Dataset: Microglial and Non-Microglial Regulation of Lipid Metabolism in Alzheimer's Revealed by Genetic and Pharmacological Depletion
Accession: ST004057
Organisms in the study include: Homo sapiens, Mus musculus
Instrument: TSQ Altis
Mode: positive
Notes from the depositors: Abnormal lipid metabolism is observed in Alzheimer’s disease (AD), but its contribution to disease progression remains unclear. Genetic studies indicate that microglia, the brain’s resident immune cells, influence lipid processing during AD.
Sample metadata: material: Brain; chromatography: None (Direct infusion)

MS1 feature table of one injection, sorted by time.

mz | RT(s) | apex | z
960.0 | 404 | 3.6e5 | -
690.9 | 404 | 4.3e5 | -
995.4 | 404 | 3.9e5 | -
972.5 | 404 | 3.5e5 | -
613.8 | 405 | 4.3e5 | -
955.6 | 405 | 4.1e5 | -
973.2 | 405 | 3.9e5 | -
994.2 | 405 | 3.7e5 | -
718.0 | 405 | 3.0e5 | -
921.0 | 406 | 4.0e5 | -
860.0 | 406 | 3.0e5 | -
686.1 | 407 | 3.9e5 | -
992.7 | 407 | 3.6e5 | -
905.9 | 407 | 3.2e5 | -
727.5 | 408 | 4.1e5 | -
656.8 | 408 | 3.4e5 | -
955.3 | 408 | 3.3e5 | -
625.6 | 408 | 3.2e5 | -
662.1 | 408 | 4.0e5 | -
933.6 | 408 | 3.9e5 | -
892.9 | 408 | 3.8e5 | -
705.8 | 408 | 3.0e5 | -
845.0 | 409 | 4.3e5 | -
900.9 | 409 | 3.5e5 | -
697.7 | 410 | 4.2e5 | -
650.5 | 410 | 3.3e5 | -
672.0 | 410 | 3.1e5 | -
709.6 | 411 | 3.9e5 | -
987.4 | 411 | 3.8e5 | -
723.8 | 411 | 3.6e5 | -
988.9 | 411 | 3.5e5 | -
605.7 | 412 | 3.9e5 | -
827.9 | 412 | 3.6e5 | -
801.0 | 412 | 3.4e5 | -
891.3 | 412 | 4.3e5 | -
719.8 | 412 | 4.0e5 | -
971.7 | 412 | 3.9e5 | -
933.1 | 413 | 4.0e5 | -
650.1 | 415 | 3.8e5 | -
909.7 | 416 | 3.7e5 | -
